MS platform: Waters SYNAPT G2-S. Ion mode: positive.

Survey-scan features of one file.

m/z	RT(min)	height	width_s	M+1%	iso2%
503.1049	12.18	9.0e2	21	-	-
709.9287	12.33	1.3e3	34	-	-
837.4142	12.33	1.3e3	47	-	-
275.2067	12.41	1.2e3	64	-	-
675.3516	12.47	1.3e3	71	-	-
814.5462	12.47	1.2e3	30	-	-
808.9862	12.55	1.3e3	30	-	-
810.4864	12.55	1.3e3	42	-	-
830.5706	12.76	1.2e3	33	-	-
812.3066	12.82	1.2e3	33	-	-
827.8795	13.04	1.1e3	25	-	-
445.2631	15.43	7.7e2	58	-	-
512.4150	15.43	7.3e2	20	-	-
474.9992	15.51	1.0e3	49	-	-
785.6038	15.51	9.7e2	20	-	-
786.6005	15.51	9.3e2	17	-	-
811.6159	15.51	6.4e2	25	-	-
747.5816	15.51	6.3e2	20	-	-
346.3091	15.57	1.2e3	41	-	-
409.2787	15.57	1.0e3	63	-	-
179.0345	15.57	9.7e2	61	-	-
210.1561	15.57	6.2e2	44	-	-
181.0335	15.57	5.5e2	32	-	-
284.1372	15.63	1.1e3	34	-	-
778.6875	15.63	5.6e2	36	-	-
787.6707	15.71	1.2e3	29	-	-
766.6918	15.71	1.1e3	24	-	-
845.6705	15.71	1.1e3	20	-	-
832.7372	15.71	1.0e3	49	-	-
601.5117	15.71	9.6e2	54	56	-
799.6723	15.71	8.6e2	29	-	-
599.4985	15.71	8.5e2	41	-	-
192.9801	15.71	8.0e2	110	-	-
265.0194	15.77	1.3e3	70	-	-
445.1165	15.77	1.3e3	66	-	-
268.9956	15.77	1.1e3	46	-	-
291.9929	15.77	1.1e3	61	-	-
521.4539	15.77	1.0e3	32	-	-
224.0626	15.77	8.3e2	73	-	-
818.7211	15.77	7.5e2	53	-	-
